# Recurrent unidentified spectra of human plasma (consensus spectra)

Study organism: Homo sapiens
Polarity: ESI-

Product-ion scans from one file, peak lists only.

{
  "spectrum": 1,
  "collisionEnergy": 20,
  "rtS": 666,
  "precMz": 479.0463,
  "mz": [116.9278,129.0551,146.9606,174.9556,190.9279,197.0425,241.0687,255.0907,259.0132,260.0163,274.9861,275.0343,327.0006,327.0929,343.0706,344.0741,349.0142,411.0583,411.1503,412.0607],
  "intensity": [2,3,4,6,4,2,2,2,89,7,7,1,10,2,100,13,2,17,3,2]
}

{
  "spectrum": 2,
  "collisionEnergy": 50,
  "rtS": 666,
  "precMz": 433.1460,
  "mz": [78.9592,89.0244,91.9122,101.9410,129.0559,130.0590,144.9816,146.9613,151.0378,152.9956,169.0483,170.9612,172.9767,185.0131,190.9873,213.0083,220.9291,230.9500,248.9240,262.9395,274.9398,286.9754],
  "intensity": [2,1,1,2,100,4,2,7,2,2,12,3,5,2,1,1,3,2,2,2,2,1]
}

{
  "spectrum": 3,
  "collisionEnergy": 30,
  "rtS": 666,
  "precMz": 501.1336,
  "mz": [129.0558,130.0591,151.0375,169.0482,174.9559,197.0430,281.1006,282.1040,302.9346,302.9747,386.9923,405.0032],
  "intensity": [100,5,2,16,2,10,56,5,2,1,3,2]
}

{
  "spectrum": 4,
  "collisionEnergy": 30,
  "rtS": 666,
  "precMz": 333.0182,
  "mz": [84.9907,112.9858,129.0558,130.0591,152.9171,158.9746,171.0433,174.9556,180.9121,197.0431,202.9789,203.0136,204.9948,220.9046,220.9893,223.0052,245.0624,288.9096],
  "intensity": [1,10,100,4,2,1,2,2,4,11,3,2,4,4,2,5,3,3]
}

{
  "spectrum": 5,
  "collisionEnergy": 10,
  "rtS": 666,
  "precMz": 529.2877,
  "mz": [529.2867],
  "intensity": [100]
}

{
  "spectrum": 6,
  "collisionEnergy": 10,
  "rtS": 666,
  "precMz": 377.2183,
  "mz": [129.0550,157.0111,197.0426,229.9877,230.9910,241.0689,242.0722,287.0533,309.0558,377.2176],
  "intensity": [1,2,1,2,2,7,1,1,1,100]
}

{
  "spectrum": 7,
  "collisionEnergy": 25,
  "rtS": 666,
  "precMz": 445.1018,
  "mz": [86.9385,101.9405,112.9850,114.9334,129.0555,130.0588,135.9016,157.0116,170.9957,178.9197,184.8763,184.9753,186.8734,186.9909,189.0059,197.0425,202.9859,203.0009,212.9813,213.9776,214.9858,215.9891,229.9194,229.9876,231.9673,241.0691,271.0484,271.9390,273.9091,293.0107,315.0379,316.0414,317.0537,333.0416,357.9667,445.1018],
  "intensity": [21,3,3,26,100,7,4,7,6,4,6,7,8,29,3,4,5,5,89,55,78,5,9,3,10,15,5,6,5,10,87,11,3,3,9,5]
}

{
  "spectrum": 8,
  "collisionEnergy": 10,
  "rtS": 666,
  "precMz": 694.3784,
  "mz": [694.3771],
  "intensity": [100]
}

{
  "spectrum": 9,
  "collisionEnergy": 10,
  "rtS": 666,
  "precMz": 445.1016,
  "mz": [129.0551,157.0111,186.9903,197.0423,201.9926,214.9853,224.9983,225.8968,225.9143,229.9878,241.0688,246.9910,269.9419,270.9426,271.0484,271.9386,291.9876,292.9911,293.0104,297.9751,309.0562,309.8552,309.9543,314.0412,315.0378,316.0408,317.0532,333.0421,356.9361,357.9664,376.0456,377.0444,427.0220,445.1008],
  "intensity": [1,1,1,1,1,1,1,2,1,1,2,2,2,1,1,4,1,1,3,1,1,1,1,1,28,3,1,1,1,2,1,3,1,100]
}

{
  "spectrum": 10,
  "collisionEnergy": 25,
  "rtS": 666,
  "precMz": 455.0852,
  "mz": [101.9412,112.9858,129.0559,142.9312,145.9310,166.9242,172.9771,174.9561,187.0144,188.9492,190.9874,194.9053,229.9884,235.9265,235.9808,236.9822,250.9820,255.0918,257.0344,258.0378,259.0134,271.0863,275.0450,276.0483,289.0967,302.9755,303.0398,304.0430,343.0709,344.0742,366.0679,367.0704,386.9928,387.0971,388.1008,405.0027],
  "intensity": [5,3,12,2,10,4,32,3,3,4,15,1,4,4,7,4,6,14,42,4,5,5,47,3,5,2,100,8,37,4,5,2,1,89,13,4]
}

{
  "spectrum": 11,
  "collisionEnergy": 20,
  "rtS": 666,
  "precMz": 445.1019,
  "mz": [86.9385,114.9334,129.0556,130.0587,135.9014,157.0116,170.9958,184.8764,184.9753,186.8733,186.9909,197.0427,202.9858,212.9814,213.9776,214.9859,225.8965,229.9879,231.9674,241.0691,243.0532,246.9913,269.9418,270.9423,271.0484,271.9388,293.0107,313.0370,314.0411,315.0381,316.0417,317.0535,333.0423,356.9365,357.9670,445.1011],
  "intensity": [4,6,25,1,1,3,2,2,2,2,13,2,2,25,14,26,1,2,3,8,2,2,3,2,4,5,6,1,3,100,13,3,3,1,8,19]
}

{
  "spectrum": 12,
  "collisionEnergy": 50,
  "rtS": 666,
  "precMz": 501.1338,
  "mz": [129.0558,130.0592,146.9609,151.0372,169.0483,172.9766,190.9868,243.9694,248.9236],
  "intensity": [100,5,3,1,11,2,1,1,2]
}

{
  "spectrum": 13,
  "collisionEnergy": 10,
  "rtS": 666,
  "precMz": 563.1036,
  "mz": [259.0129,281.0999,342.9728,343.0702,344.0736,411.0577,412.0606,427.1268,495.0127,495.1150,496.1187,563.1018],
  "intensity": [45,4,5,100,8,56,2,18,2,66,10,74]
}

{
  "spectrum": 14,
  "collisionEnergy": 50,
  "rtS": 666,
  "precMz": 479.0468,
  "mz": [89.0242,102.9486,112.9856,116.9283,118.8989,118.9662,120.9617,129.0558,130.0589,146.9382,146.9612,147.9640,156.9932,169.0354,174.9555,185.0130,187.0063,187.0283,205.0392,211.1187,213.0081,214.0143,215.0239,231.0181,233.0342,255.0914,259.0134,271.0859,289.0966],
  "intensity": [1,4,1,4,4,7,2,42,3,2,100,1,1,4,2,9,7,6,3,4,30,2,24,5,19,12,3,5,6]
}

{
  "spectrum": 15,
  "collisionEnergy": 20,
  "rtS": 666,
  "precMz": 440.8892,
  "mz": [112.9853,145.9303,174.9558,231.9673,235.9262,237.9232,255.9341,304.0428,304.9136,305.9168],
  "intensity": [1,2,23,3,7,5,2,2,100,3]
}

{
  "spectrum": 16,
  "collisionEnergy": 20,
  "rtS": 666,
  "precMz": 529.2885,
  "mz": [529.2876],
  "intensity": [100]
}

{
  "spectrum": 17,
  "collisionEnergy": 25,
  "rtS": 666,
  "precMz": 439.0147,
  "mz": [101.9411,112.9855,113.0243,129.0557,145.9310,146.9610,166.9240,172.9769,174.9560,188.9489,190.9871,218.9825,219.9850,235.9258,259.0137,260.0174,302.9347,303.0398,304.0436,320.9454],
  "intensity": [2,3,2,4,9,4,4,15,7,4,5,53,2,7,31,2,14,100,10,12]
}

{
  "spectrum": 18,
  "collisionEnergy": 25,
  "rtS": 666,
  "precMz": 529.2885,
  "mz": [358.1996,401.2405,402.2431,529.2876],
  "intensity": [1,7,1,100]
}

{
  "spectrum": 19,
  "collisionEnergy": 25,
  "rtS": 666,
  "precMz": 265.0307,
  "mz": [68.9957,112.9855,118.8991,129.0556,130.0589,152.9172,171.0437,172.0467,177.0509,193.0459,197.0427,219.8451,220.9668,221.0408],
  "intensity": [8,29,9,100,6,1,37,2,9,1,5,5,2,3]
}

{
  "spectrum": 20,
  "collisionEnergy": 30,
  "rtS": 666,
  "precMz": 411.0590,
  "mz": [94.9241,102.9481,116.9278,118.9655,119.9308,129.0551,146.9377,146.9605,146.9821,165.0544,174.9553,187.0057,206.8972,208.8392,213.0079,214.0151,215.0234,220.9900,226.9043,231.9671,233.0336,255.0910,256.0944,259.0132,260.0162,266.8984,271.0860,272.0895,284.9689,289.0965,290.0998,297.0652,315.0753,343.0706,344.0743],
  "intensity": [1,5,2,3,2,34,10,91,1,1,7,21,5,3,18,3,22,2,1,5,20,100,9,61,4,1,46,7,1,58,5,1,3,67,8]
}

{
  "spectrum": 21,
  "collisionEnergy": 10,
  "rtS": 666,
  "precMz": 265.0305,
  "mz": [112.9853,118.8987,129.0554,169.0478,171.0435,172.0467,197.0427,198.0460,218.9511,219.8449,220.9668,221.0405,265.0301],
  "intensity": [25,2,27,18,57,3,100,6,2,11,16,4,57]
}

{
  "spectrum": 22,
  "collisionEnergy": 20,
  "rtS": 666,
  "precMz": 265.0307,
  "mz": [68.9956,112.9854,118.8990,129.0555,130.0587,152.9172,171.0436,172.0468,177.0510,193.0457,197.0428,219.8450,220.9669,221.0407,265.0304],
  "intensity": [6,38,9,100,6,1,64,3,9,1,23,8,7,9,4]
}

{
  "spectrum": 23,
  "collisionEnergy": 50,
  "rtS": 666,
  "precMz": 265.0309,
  "mz": [68.9958,78.9587,85.0656,90.9042,91.9120,92.9198,105.0663,112.9855,118.8990,119.9805,126.9046,129.0556,130.0588,133.0613,149.0559,152.9173,177.0508,184.8763,202.8866,219.8452],
  "intensity": [82,2,2,8,5,7,4,16,10,2,2,100,5,34,1,6,1,4,2,10]
}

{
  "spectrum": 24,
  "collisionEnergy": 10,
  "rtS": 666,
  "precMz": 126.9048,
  "mz": [125.8728,126.8808,126.9047,127.0145,127.0397,127.0761,127.1124],
  "intensity": [2,3,100,1,1,6,1]
}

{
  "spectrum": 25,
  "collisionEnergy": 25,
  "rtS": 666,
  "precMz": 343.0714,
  "mz": [118.9661,120.0124,129.0556,130.0588,146.9384,146.9599,184.9765,185.0129,187.0062,187.0283,203.0233,205.0392,213.0080,214.0159,215.0237,216.0268,230.9957,231.0184,233.0342,234.0374,243.0913,255.0913,256.0946,257.0704,271.0862,272.0894,273.1019,287.0810,289.0967,290.1001,297.0654,314.9340,315.0761,343.0707],
  "intensity": [6,2,32,1,3,2,1,5,19,3,5,3,32,13,45,2,2,12,89,4,2,100,9,1,38,3,2,2,90,8,3,1,4,18]
}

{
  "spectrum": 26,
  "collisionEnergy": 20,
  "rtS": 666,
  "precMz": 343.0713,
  "mz": [129.0555,146.9381,146.9595,187.0060,203.0229,213.0078,214.0157,215.0235,230.9960,231.0182,233.0341,255.0912,256.0945,257.0702,271.0861,272.0894,273.1017,274.9852,287.0809,289.0967,290.1000,297.0655,314.9345,315.0756,343.0708],
  "intensity": [10,1,1,8,1,11,4,14,2,3,21,100,9,1,36,3,2,3,2,67,6,3,1,3,64]
}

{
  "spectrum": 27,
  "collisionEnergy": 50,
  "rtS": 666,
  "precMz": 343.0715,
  "mz": [84.9608,86.9385,90.9712,100.9332,102.9488,118.9662,129.0557,130.9662,146.9610,148.9767,156.9818,157.9532,158.9609,170.9971,176.9716,184.9768,185.0131,186.0165,187.0066,187.0287,190.8518,198.9923,201.0080,202.9875,203.0237,204.0267,205.0393,206.0424,213.0080,214.0113,215.0235,227.0962,231.0186,232.0220,233.0342,239.0599],
  "intensity": [21,2,2,5,8,30,28,34,9,17,4,7,4,1,3,15,100,4,6,36,1,5,10,2,67,2,48,2,61,2,5,2,29,1,13,2]
}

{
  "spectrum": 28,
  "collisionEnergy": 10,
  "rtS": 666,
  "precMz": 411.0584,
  "mz": [129.0553,190.9278,259.0130,260.0164,274.9855,342.9713,343.0704,344.0739,411.0585],
  "intensity": [3,2,26,2,6,1,100,11,40]
}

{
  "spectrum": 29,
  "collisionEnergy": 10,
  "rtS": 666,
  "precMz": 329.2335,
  "mz": [192.9280,260.9930,329.2327],
  "intensity": [3,1,100]
}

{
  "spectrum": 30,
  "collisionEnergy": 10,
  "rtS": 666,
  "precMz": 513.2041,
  "mz": [361.0428,377.0427,445.1003,454.1293,513.2029],
  "intensity": [1,1,1,1,100]
}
